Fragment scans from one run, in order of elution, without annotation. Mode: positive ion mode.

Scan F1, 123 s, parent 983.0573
320.1911 13.8
353.9134 19.3
557.7774 14.1
601.7429 14.1
694.7659 14.1
714.6868 15.3
787.6843 15.3
793.1613 14.1
841.3703 14.7
922.0120 100.0

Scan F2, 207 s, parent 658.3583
126.0551 19.0
167.1578 20.3
175.0360 17.7
211.1467 17.7
279.1350 100.0
379.2160 19.5
380.4558 19.8
387.2271 17.7
481.2867 18.2
658.3651 26.0

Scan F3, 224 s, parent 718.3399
166.0841 31.7
187.1115 16.1
215.1397 19.6
226.1230 15.8
258.1096 22.7
301.1490 16.3
310.1334 17.3
329.1441 19.2
372.0940 100.0
705.6911 18.2

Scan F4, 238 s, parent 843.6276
229.1544 100.0
260.1618 22.5
425.2162 30.5
573.9543 23.8
633.4967 31.8
762.8552 23.2
805.2779 23.2
811.7613 25.5
839.9124 23.2
843.6261 48.0

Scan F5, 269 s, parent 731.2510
86.0961 27.0
224.1071 32.4
229.1165 36.2
267.1112 27.3
333.0870 100.0
334.1131 41.7
350.1154 27.6
382.1403 38.2
540.1911 34.1
632.3434 27.6

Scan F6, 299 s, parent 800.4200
229.1531 100.0
294.1844 15.7
373.1417 13.6
375.7010 13.2
410.2275 17.1
454.2401 14.9
486.2373 29.5
543.0124 13.6
668.3719 15.7
682.3504 22.0

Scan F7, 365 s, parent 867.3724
159.0948 4.4
437.1917 9.0
438.1922 5.5
449.2782 4.9
452.2491 4.8
453.1672 100.0
454.1719 23.0
454.2220 4.7
455.1625 23.7
490.2977 4.5

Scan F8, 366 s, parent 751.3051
130.0682 8.8
141.1096 9.4
173.0931 9.0
422.2173 8.3
437.1936 100.0
438.2026 19.4
439.2151 18.3
453.1670 9.7
578.1678 8.1
664.9751 9.5

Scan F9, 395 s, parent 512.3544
139.9571 11.4
140.0678 100.0
141.0679 20.5
141.9679 11.0
142.9431 12.9
282.9803 9.8
319.9991 9.8
338.1087 10.2
355.2198 15.4
395.2774 19.5

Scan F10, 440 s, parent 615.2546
104.1047 8.6
301.1458 10.1
337.1037 100.0
338.1036 26.2
339.1349 9.2
341.2978 9.7
342.3177 8.6
439.2179 9.2
451.9827 8.8
487.2889 9.4

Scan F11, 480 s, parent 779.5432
146.9844 17.7
184.0704 34.8
311.9781 12.3
363.2907 13.3
387.2893 17.3
389.3006 12.6
401.2632 100.0
402.2657 62.1
599.4899 14.7
666.4844 15.4

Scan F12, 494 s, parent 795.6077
184.0722 100.0
184.1164 12.8
185.0747 8.3
194.9991 16.5
543.4888 12.5
607.5472 10.6
666.4755 8.0
726.5628 15.3
737.5435 8.3
795.6156 9.5

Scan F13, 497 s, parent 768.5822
109.1021 12.4
125.0031 9.6
146.9831 14.2
152.0265 10.0
184.0721 100.0
185.0787 10.5
195.0015 14.7
577.5163 11.8
578.5213 9.6
667.4786 9.9

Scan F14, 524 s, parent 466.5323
99.1197 12.3
133.0897 12.1
135.0022 14.6
147.0171 13.5
231.0890 13.2
259.9254 13.0
337.0701 12.6
348.0561 13.0
365.2110 16.2
466.5358 100.0

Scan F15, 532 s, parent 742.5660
164.9982 6.4
176.0710 6.4
184.0733 100.0
185.0877 8.3
601.5183 7.0
603.5303 30.0
604.5423 8.8
605.5497 16.9
683.4966 6.9
725.5666 9.5

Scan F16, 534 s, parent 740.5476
184.0723 100.0
185.0736 20.4
195.0084 10.8
228.2418 10.0
349.2100 10.1
603.5347 26.4
681.4841 11.5
683.5028 13.7
736.5629 12.4
740.5532 32.4

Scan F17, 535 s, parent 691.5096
157.0825 9.7
184.0726 30.2
185.0768 16.3
321.2414 9.5
335.2217 18.5
336.2214 13.4
355.2834 12.3
426.8696 10.8
689.4918 100.0
691.5101 94.2

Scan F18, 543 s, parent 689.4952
147.1134 12.2
184.0739 42.8
199.9923 12.5
327.2239 36.2
336.2201 24.0
391.2487 19.7
575.3850 21.1
576.3932 17.8
687.4803 27.3
689.4949 100.0

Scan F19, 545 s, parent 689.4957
105.0704 24.1
135.1361 24.5
164.0294 26.6
184.0736 69.4
337.2349 97.5
391.2446 28.1
391.2957 23.4
549.4792 30.6
575.3940 33.8
689.4977 100.0

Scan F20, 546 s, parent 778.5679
146.9816 13.3
164.0090 10.9
184.0733 100.0
185.0761 16.9
363.3012 9.0
387.2773 7.9
389.3067 15.5
423.3296 8.2
723.4782 15.2
775.6219 9.8

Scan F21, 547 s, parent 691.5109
181.0865 14.8
184.0743 60.6
198.9451 12.2
335.2112 10.8
337.2345 35.9
338.2510 11.1
380.8400 9.7
393.2620 13.6
689.4988 18.6
691.5134 100.0

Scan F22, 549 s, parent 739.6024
86.0970 8.3
184.0732 100.0
185.0769 12.7
186.0802 8.6
337.1001 10.4
381.2967 37.3
382.2995 10.9
385.2274 7.9
601.5154 7.2
603.5496 8.2

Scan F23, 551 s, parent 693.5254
184.0759 20.2
207.1219 5.5
218.9148 5.6
339.1530 5.2
339.2511 19.0
395.2721 7.6
510.1722 5.4
551.5042 5.4
691.5194 12.4
693.5271 100.0

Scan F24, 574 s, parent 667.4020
127.1109 40.6
167.1015 15.3
201.1490 17.3
285.0244 15.3
328.2591 18.9
337.1066 15.1
341.1558 59.4
467.2527 63.3
523.2895 19.7
667.4022 100.0

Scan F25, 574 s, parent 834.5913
184.0731 84.1
236.2353 47.8
264.2722 28.5
474.4665 34.7
492.4762 100.0
649.5148 38.9
767.5738 31.6
774.5233 33.0
816.5720 24.1
832.5669 48.5

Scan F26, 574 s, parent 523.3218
133.0920 46.5
169.0488 100.0
176.0687 43.7
184.0735 43.7
250.1479 47.2
284.2899 58.5
356.2817 58.5
408.7734 49.3
520.5704 68.3
523.3178 60.6

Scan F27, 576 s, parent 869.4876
184.0749 18.6
201.1071 17.7
296.1111 20.4
302.8640 17.7
306.9879 18.3
326.1595 17.7
515.2090 22.2
608.9040 18.3
808.4692 18.6
869.4905 100.0

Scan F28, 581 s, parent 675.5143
117.0985 3.8
172.9880 3.6
184.0730 8.1
321.2398 9.0
322.2413 7.2
364.2495 3.8
377.2628 7.2
378.2736 4.4
673.5010 4.0
675.5149 100.0

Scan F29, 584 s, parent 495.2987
249.0798 2.9
253.0106 2.9
275.3284 2.8
283.3218 2.4
361.1833 2.6
364.2145 2.4
408.4636 2.4
412.7535 2.6
493.5490 3.2
495.2973 100.0

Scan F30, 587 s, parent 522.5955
99.1038 13.5
124.0855 11.4
132.9887 13.7
135.0021 14.3
184.8942 10.7
187.1581 11.2
270.2807 18.5
350.1878 14.1
520.5784 15.4
522.5927 100.0

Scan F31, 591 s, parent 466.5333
123.0798 9.3
176.0697 13.0
236.0313 9.5
242.2841 10.4
244.8498 9.9
255.2318 10.2
263.2686 12.4
399.2035 19.0
419.3299 9.5
466.5294 100.0

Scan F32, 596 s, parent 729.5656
86.0963 8.2
184.0727 100.0
233.0237 6.0
307.2918 5.7
337.2716 16.9
339.2843 17.9
340.2939 9.4
543.4440 6.6
563.5331 5.4
589.5613 6.3

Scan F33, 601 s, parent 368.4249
135.0022 11.4
149.1094 11.2
184.0762 11.4
256.1254 12.2
283.2551 11.4
313.1674 12.6
324.3230 15.5
324.3546 12.5
349.3278 15.3
368.4204 100.0

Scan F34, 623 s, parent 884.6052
190.0165 11.1
199.1556 9.3
228.0829 9.7
371.7936 9.5
373.2976 10.4
467.8159 10.3
530.5465 10.1
757.5702 11.1
782.5728 9.5
884.6031 100.0

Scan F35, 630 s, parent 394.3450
104.0152 13.2
134.0967 48.2
142.9404 13.8
170.1209 13.4
244.1096 11.4
247.1034 12.4
321.6935 11.2
323.3643 11.2
356.1003 12.0
394.3431 100.0

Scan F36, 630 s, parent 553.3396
90.9795 11.6
112.9474 11.9
270.3237 10.8
367.3477 11.1
497.2746 74.3
498.2804 63.4
520.6459 11.3
548.6266 10.5
550.6262 100.0
551.6285 49.3

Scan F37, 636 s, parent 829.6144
184.0736 29.6
216.9194 15.5
247.1228 16.9
330.9118 15.7
365.2066 14.6
397.9496 16.7
485.9733 16.9
492.3731 20.9
531.3657 19.7
829.6196 100.0

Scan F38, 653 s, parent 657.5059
124.0878 14.9
125.0885 12.8
131.0747 13.8
218.9211 19.8
233.0301 20.0
238.1714 12.8
252.9698 14.0
283.2611 13.2
482.5270 13.0
657.5092 100.0

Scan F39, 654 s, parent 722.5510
184.0728 23.5
188.0731 12.8
203.0627 13.4
203.1265 24.5
244.1757 13.4
395.7364 17.3
409.2236 13.0
561.5267 13.0
681.4745 16.3
722.5548 100.0

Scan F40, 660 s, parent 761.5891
104.0804 8.4
156.9482 10.1
184.0741 100.0
216.9220 14.3
218.0745 7.6
284.8059 8.3
350.9953 8.3
416.7207 8.5
543.7127 7.9
685.5699 9.1

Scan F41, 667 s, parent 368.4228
87.9846 16.0
134.9560 15.6
135.0115 15.6
162.0472 13.5
176.0661 23.1
213.1071 14.6
230.1430 16.0
271.1686 19.9
325.3354 14.6
368.4252 100.0

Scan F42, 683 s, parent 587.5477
135.0022 27.0
148.0094 14.8
162.0092 13.1
177.1094 14.6
198.8705 15.2
216.9265 13.1
233.0249 14.3
253.9254 13.1
575.3849 13.1
587.5479 100.0

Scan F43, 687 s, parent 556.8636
68.9196 50.4
135.0071 55.9
184.8866 58.3
226.1151 52.0
226.9525 100.0
233.0972 53.6
265.1566 55.1
287.9994 57.5
355.1013 52.7
553.5857 82.7

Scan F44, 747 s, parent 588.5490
135.0021 19.6
158.9625 47.5
190.0272 22.7
190.9298 19.3
216.9182 25.2
226.9529 43.5
276.1470 23.6
386.8727 36.0
446.4214 19.9
588.5529 100.0

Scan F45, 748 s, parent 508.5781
169.0136 17.6
170.0282 16.0
176.0696 25.3
227.2490 14.2
238.9082 14.8
254.2821 14.6
282.2797 26.7
283.2852 16.7
305.1935 16.0
508.5778 100.0

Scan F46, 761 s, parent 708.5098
495.2624 39.5
496.2636 10.8
551.3269 77.6
552.3274 24.3
607.3875 100.0
608.3929 44.1
609.3996 9.0
663.4507 80.4
664.4536 48.9
665.4574 7.6

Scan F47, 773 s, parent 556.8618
92.9799 50.4
120.0034 50.4
155.1310 57.1
158.9639 100.0
177.1098 57.1
216.9235 50.4
221.0798 51.9
226.9556 93.2
235.0010 56.4
553.6091 57.1

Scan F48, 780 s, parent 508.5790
110.0720 12.8
119.0795 13.4
184.8862 18.8
234.9031 17.6
254.2500 13.0
255.0164 13.0
371.1658 13.2
371.2265 14.8
492.5537 16.0
508.5804 100.0

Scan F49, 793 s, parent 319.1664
185.1054 9.3
190.9522 9.8
209.8177 9.6
212.1051 13.0
213.1128 46.6
217.0898 11.1
222.0887 12.2
237.1081 15.0
261.1113 12.5
319.1657 100.0

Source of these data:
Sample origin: Homo sapiens
Acquired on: maXis
Study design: Cross-sectional and some longitudinal sputum samples from adult patients were profiled by untargeted LC-MS/MS to relate sputum metabolome to disease severity and microbiome. Samples were extracted with ethyl acetate/methanol and with ethanol.
Method: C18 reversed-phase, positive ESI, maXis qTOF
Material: sputum
Project: Cross Sectional CF Sputum Samples
